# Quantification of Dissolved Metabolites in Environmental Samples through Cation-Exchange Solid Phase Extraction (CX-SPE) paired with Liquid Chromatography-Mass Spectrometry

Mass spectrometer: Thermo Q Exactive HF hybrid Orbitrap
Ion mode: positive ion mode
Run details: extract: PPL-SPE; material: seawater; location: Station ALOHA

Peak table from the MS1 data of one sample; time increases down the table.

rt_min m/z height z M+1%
6.94 183.077 3.4e4 - -
6.94 170.118 3.0e4 - -
6.94 84.081 2.6e4 - -
6.94 267.134 2.3e4 - -
6.94 466.991 2.2e4 - -
6.94 212.258 2.1e4 - -
6.94 244.264 1.9e4 - -
6.94 213.160 1.9e4 - -
6.96 151.073 9.7e4 - -
6.96 251.103 2.3e4 - -
6.96 680.480 2.1e4 - -
6.96 253.119 1.8e4 - -
6.96 309.145 1.8e4 - -
6.96 224.128 1.7e4 - -
6.97 211.108 2.2e4 - -
6.97 265.118 2.1e4 - -
6.97 233.915 2.0e4 - -
6.99 398.181 7.5e4 - -
6.99 187.094 4.8e4 - -
6.99 368.171 4.3e4 - -
6.99 235.108 2.2e4 - -
6.99 352.260 1.9e4 - -
6.99 399.972 1.8e4 - -
7.00 169.083 7.0e4 - -
7.00 453.190 2.0e4 - -
7.02 139.073 1.5e5 - -
7.02 157.083 7.8e4 - -
7.02 474.145 2.8e4 - -
7.02 158.118 2.4e4 - -
7.02 164.107 2.4e4 - -
7.02 95.050 2.4e4 - -
7.02 266.139 2.1e4 - -
7.02 198.112 2.1e4 - -
7.02 318.300 2.0e4 - -
7.02 198.186 1.9e4 - -
7.04 236.128 1.9e4 - -
7.04 144.928 1.7e4 - -
7.05 135.044 2.5e4 - -
7.05 318.155 2.4e4 - -
7.05 237.076 2.3e4 - -
7.05 278.139 2.2e4 - -
7.05 140.071 1.9e4 - -
7.05 579.278 1.7e4 - -
7.07 410.183 3.8e4 - -
7.07 286.165 2.0e4 - -
7.08 144.102 7.8e4 - -
7.08 78.956 2.2e4 - -
7.08 410.374 1.8e4 - -
7.08 82.946 1.8e4 - -
7.10 239.095 5.0e4 - -
7.10 428.192 2.8e4 - -
7.10 89.108 2.5e4 - -
7.10 339.265 1.9e4 - -
7.10 244.134 1.8e4 - -
7.10 179.118 1.8e4 - -
7.12 237.087 8.9e4 - -
7.12 229.155 5.0e4 - -
7.12 226.053 3.2e4 - -
7.12 180.066 2.6e4 - -
7.12 125.038 2.3e4 - -
7.12 141.051 2.3e4 - -
7.12 102.055 2.1e4 - -
7.12 289.176 1.7e4 - -
7.13 152.071 5.4e4 - -
7.13 146.060 2.3e4 - -
7.15 157.097 1.7e5 - -
7.15 143.082 1.6e5 - -
7.15 195.088 1.6e5 - -
7.15 227.175 1.6e5 - -
7.15 239.149 1.6e5 - -
7.15 123.056 1.5e5 - -
7.15 246.135 1.5e5 - -
7.15 144.077 1.5e5 - -
7.15 141.074 1.4e5 - -
7.15 71.061 1.3e5 - -
7.15 162.103 1.3e5 - -
7.15 229.119 1.3e5 - -
7.15 143.118 1.2e5 - -
7.15 245.114 1.2e5 - -
7.15 243.135 1.1e5 - -
7.15 153.102 1.1e5 - -
7.15 137.071 1.1e5 - -
7.15 141.066 1.1e5 - -
7.15 155.082 1.0e5 - -
7.15 244.119 9.9e4 - -
7.15 262.142 9.9e4 - -
7.15 245.150 9.7e4 - -
7.15 121.076 9.6e4 - -
7.15 248.114 9.5e4 - -
7.15 215.104 9.3e4 - -
7.15 152.118 8.2e4 - -
7.15 289.140 7.9e4 - -
7.15 168.069 7.8e4 - -
7.15 381.110 7.6e4 - -
7.15 127.062 6.4e4 - -
7.15 130.061 5.8e4 - -
7.15 167.082 5.8e4 - -
7.15 194.129 5.7e4 - -
7.15 84.045 5.7e4 - -
7.15 72.045 5.5e4 - -
7.15 208.097 4.7e4 - -
7.15 137.107 4.7e4 - -
7.15 68.050 4.6e4 - -
7.15 247.166 4.5e4 - -
7.16 312.202 9.7e4 - -
7.16 264.123 3.5e4 - -
7.16 181.033 2.5e4 - -
7.18 106.087 9.2e4 - -
7.19 128.107 2.9e4 - -
7.19 138.055 2.0e4 - -
7.19 239.102 1.9e4 - -
7.19 147.080 1.8e4 - -
7.19 335.159 1.7e4 - -
7.21 521.216 2.3e4 - -
7.21 67.030 2.3e4 - -
7.21 109.102 2.2e4 - -
7.21 180.160 2.0e4 - -
7.21 254.139 1.9e4 - -
7.21 227.183 1.8e4 - -
7.23 250.107 3.1e4 - -
7.23 183.113 3.1e4 - -
7.23 96.058 1.7e4 - -
7.24 76.076 1.6e5 - -
7.24 198.149 3.6e4 - -
7.24 200.128 3.0e4 - -
7.24 198.113 2.1e4 - -
7.24 265.118 1.9e4 - -
7.26 438.179 3.6e4 - -
7.26 280.154 3.3e4 - -
7.26 185.129 2.1e4 - -
7.26 235.108 1.9e4 - -
7.27 146.118 2.7e4 - -
7.27 213.160 2.1e4 - -
7.27 250.941 1.9e4 - -
7.27 657.256 1.9e4 - -
7.29 372.186 3.5e4 - -
7.29 226.211 2.7e4 - -
7.29 244.134 1.8e4 - -
7.29 412.993 1.7e4 - -
7.29 255.134 1.7e4 - -
7.30 249.124 8.1e4 - -
7.30 217.107 1.8e4 - -
7.32 159.077 1.4e5 - -
7.32 279.192 3.7e4 - -
7.32 261.121 2.8e4 - -
7.32 182.081 2.6e4 - -
7.32 410.374 2.3e4 - -
7.32 278.139 2.1e4 - -
7.32 181.109 1.8e4 - -
7.32 268.118 1.8e4 - -
7.33 318.155 2.2e4 - -
7.33 251.103 2.0e4 - -
7.33 297.145 2.0e4 - -
7.33 100.051 1.9e4 - -
7.33 283.129 1.9e4 - -
7.35 282.134 3.9e4 - -
7.35 208.170 2.4e4 - -
7.35 330.155 2.4e4 - -
7.35 521.216 2.1e4 - -
7.37 370.186 2.3e4 - -
7.37 117.049 2.2e4 - -
7.37 91.042 1.9e4 - -
7.38 111.044 4.3e4 - -
7.38 214.127 4.1e4 - -
7.38 550.709 3.0e4 - -
7.38 422.202 2.5e4 - -
7.38 680.995 2.5e4 - -
7.38 232.062 2.4e4 - -
7.38 336.166 2.1e4 - -
7.38 82.049 1.8e4 - -
7.38 165.139 1.6e4 - -
7.40 128.954 1.6e5 - -
7.40 245.079 2.7e4 - -
7.40 138.969 2.5e4 - -
7.40 194.129 2.4e4 - -
7.40 158.118 2.0e4 - -
7.41 146.081 4.2e4 - -
7.41 145.986 3.1e4 - -
7.41 251.223 3.0e4 - -
7.41 411.260 2.8e4 - -
7.41 102.055 2.3e4 - -
7.43 128.071 6.5e4 - -
7.43 430.020 2.7e4 - -
7.43 172.153 2.6e4 - -
7.43 382.201 2.6e4 - -
7.43 107.071 2.6e4 - -
7.43 226.144 2.3e4 - -
7.44 405.200 1.1e5 - -
7.44 503.124 7.7e4 - -
7.44 150.113 3.5e4 - -
7.46 615.262 5.5e4 - -
7.46 474.144 3.6e4 - -
7.46 293.150 2.8e4 - -
7.46 335.159 2.4e4 - -
7.47 166.975 5.8e4 - -
7.47 251.055 5.0e4 - -
7.47 168.065 3.8e4 - -
7.47 466.991 3.2e4 - -
7.47 227.531 3.1e4 - -
7.47 196.097 2.7e4 - -
7.47 318.301 2.5e4 - -
7.47 119.090 2.4e4 - -
7.47 138.055 2.1e4 - -
7.47 283.129 1.9e4 - -
7.49 154.098 1.6e5 - -
7.49 163.098 1.6e5 - -
7.49 150.103 1.2e5 - -
7.49 149.082 1.2e5 - -
7.49 131.082 9.0e4 - -
7.49 168.113 9.0e4 - -
7.49 175.098 8.5e4 - -
7.49 139.098 8.0e4 - -
7.49 202.108 7.3e4 - -
7.49 216.124 5.2e4 - -
7.49 169.097 4.1e4 - -
7.49 273.147 3.9e4 - -
7.49 406.204 3.7e4 - -
7.49 247.079 3.0e4 - -
7.49 67.030 2.7e4 - -
7.49 166.087 2.7e4 - -
7.49 239.026 2.6e4 - -
7.50 292.036 1.0e5 - -
7.50 80.948 5.7e4 - -
7.50 104.968 5.0e4 - -
7.50 396.168 4.8e4 - -
7.50 227.533 3.3e4 - -
7.52 240.160 3.5e4 - -
7.52 155.087 3.2e4 - -
7.52 197.092 2.7e4 - -
7.52 406.057 2.7e4 - -
7.52 256.154 2.7e4 - -
7.52 132.056 2.3e4 - -
7.52 238.108 2.1e4 - -
7.54 275.091 2.3e4 - -
7.55 425.179 4.7e4 - -
7.55 722.510 3.8e4 - -
7.55 252.138 3.1e4 - -
7.55 180.784 2.7e4 - -
7.55 431.385 2.1e4 - -
7.57 62.982 1.5e5 - -
7.57 339.621 1.1e5 - -
7.57 328.160 5.8e4 - -
7.57 90.917 4.8e4 - -
7.57 506.205 3.1e4 - -
7.57 521.217 2.8e4 - -
7.57 149.060 2.7e4 - -
7.57 369.101 2.7e4 - -
7.57 158.117 2.4e4 - -
7.57 657.255 2.3e4 - -
7.57 261.122 2.1e4 - -
7.57 384.165 2.0e4 - -
7.58 252.049 5.0e4 - -
7.58 464.993 3.8e4 - -
7.58 453.190 3.4e4 - -
7.58 216.066 3.0e4 - -
7.58 209.154 2.9e4 - -
7.58 89.108 2.6e4 - -
7.58 144.927 2.5e4 - -
7.58 398.125 2.2e4 - -
7.58 115.051 2.2e4 - -
7.58 388.197 2.1e4 - -
7.60 115.948 1.2e5 - -
7.60 180.381 9.4e4 - -
7.60 181.646 8.6e4 - -
7.60 136.994 7.7e4 - -
7.60 126.078 4.3e4 - -
7.60 236.081 4.0e4 - -
7.60 91.095 3.1e4 - -
7.60 224.100 3.0e4 - -
7.60 317.171 2.4e4 - -
7.60 394.189 2.3e4 - -
7.60 167.082 2.2e4 - -
7.60 255.134 2.0e4 - -
7.61 165.988 1.5e5 - -
7.61 105.045 1.3e5 - -
7.61 489.046 1.1e5 - -
7.61 193.095 1.0e5 - -
7.61 112.062 1.0e5 - -
7.61 424.186 9.4e4 - -
7.61 421.200 8.4e4 - -
7.61 656.253 7.1e4 - -
7.61 256.059 6.2e4 - -
7.61 163.001 4.9e4 - -
7.61 120.056 4.6e4 - -
7.61 202.993 4.5e4 - -
7.61 120.081 4.5e4 - -
7.61 385.197 3.6e4 - -
7.61 127.062 3.4e4 - -
7.61 136.019 3.3e4 - -
7.61 382.201 3.1e4 - -
7.61 265.118 2.7e4 - -
7.61 164.118 2.6e4 - -
7.61 318.155 2.6e4 - -
7.61 113.060 2.3e4 - -
7.61 62.471 2.2e4 - -
7.61 130.061 2.0e4 - -
7.63 212.033 1.2e5 - -
7.63 100.937 1.1e5 - -
7.63 150.965 6.2e4 - -
7.63 135.011 4.5e4 - -
7.63 445.667 4.2e4 - -
7.63 613.246 3.9e4 - -
7.63 467.147 3.7e4 - -
7.63 505.121 3.3e4 - -
7.63 84.081 3.3e4 - -
7.63 312.144 3.2e4 - -
7.63 240.123 3.1e4 - -
7.63 313.996 2.9e4 - -
7.63 297.145 2.5e4 - -
7.63 512.503 2.4e4 - -
7.63 179.118 2.4e4 - -
7.63 198.186 2.1e4 - -
7.63 96.058 1.9e4 - -
7.64 187.127 1.1e5 - -
7.64 104.969 6.0e4 - -
7.64 181.140 4.7e4 - -
7.64 524.216 4.6e4 - -
7.64 286.249 4.1e4 - -
7.64 252.123 3.5e4 - -
7.64 449.338 3.3e4 - -
7.64 262.129 3.0e4 - -
7.64 407.050 3.0e4 - -
7.64 181.097 3.0e4 - -
7.64 124.041 2.9e4 - -
7.64 140.986 2.7e4 - -
7.64 180.885 2.7e4 - -
7.64 216.096 2.6e4 - -
7.64 232.062 2.6e4 - -
7.64 309.145 2.5e4 - -
7.64 550.709 2.4e4 - -
7.64 680.480 2.4e4 - -
7.64 178.986 2.2e4 - -
7.64 121.076 2.1e4 - -
7.64 278.903 2.1e4 - -
7.66 391.190 3.3e4 - -
7.66 97.051 2.6e4 - -
7.66 326.160 2.6e4 - -
7.66 358.150 2.5e4 - -
7.66 285.181 2.5e4 - -
7.66 103.956 2.4e4 - -
7.66 475.142 2.3e4 - -
7.66 341.104 1.8e4 - -
7.66 165.139 1.8e4 - -
7.67 212.899 3.7e4 - -
7.67 294.170 2.8e4 - -
7.67 61.068 2.8e4 - -
7.67 320.183 2.0e4 - -
7.67 680.994 2.0e4 - -
7.71 224.092 3.3e4 - -
7.71 98.985 3.1e4 - -
7.71 124.100 2.7e4 - -
7.71 154.050 2.3e4 - -
7.71 239.103 2.1e4 - -
7.71 143.154 1.8e4 - -
7.72 237.087 8.8e4 - -
7.72 98.097 2.4e4 - -
7.72 90.056 1.7e4 - -
7.74 236.082 4.7e4 - -
7.74 142.123 2.4e4 - -
7.74 335.158 2.2e4 - -
7.74 172.152 2.1e4 - -
7.74 136.076 2.1e4 - -
7.75 432.290 3.3e4 - -
7.75 208.097 3.2e4 - -
7.75 395.216 3.1e4 - -
7.75 109.102 2.3e4 - -
7.75 67.030 1.9e4 - -
7.77 122.060 2.5e4 - -
7.78 162.103 5.5e4 - -
7.78 302.305 3.9e4 - -
7.78 182.081 3.7e4 - -
7.78 91.042 2.0e4 - -
7.78 386.181 1.9e4 - -
7.80 175.098 1.3e5 - -
7.80 204.123 1.3e5 - -
7.80 246.134 5.8e4 - -
7.80 239.149 4.8e4 - -
7.80 294.033 4.3e4 - -
7.80 186.185 2.7e4 - -
7.80 251.223 2.6e4 - -
7.80 579.277 2.4e4 - -
7.81 167.093 1.7e5 - -
7.81 168.113 1.6e5 - -
7.81 100.087 1.6e5 - -
7.81 138.066 1.5e5 - -
7.81 150.103 1.4e5 - -
7.81 142.098 1.4e5 - -
7.81 178.109 1.4e5 - -
7.81 138.103 1.4e5 - -
7.81 152.082 1.3e5 - -
7.81 202.109 1.2e5 - -
7.81 99.092 1.2e5 - -
7.81 144.077 1.2e5 - -
7.81 100.051 1.1e5 - -
7.81 139.087 1.1e5 - -
7.81 143.082 1.1e5 - -
7.81 153.077 1.1e5 - -
7.81 184.108 1.1e5 - -
7.81 195.123 1.0e5 - -
7.81 176.093 1.0e5 - -
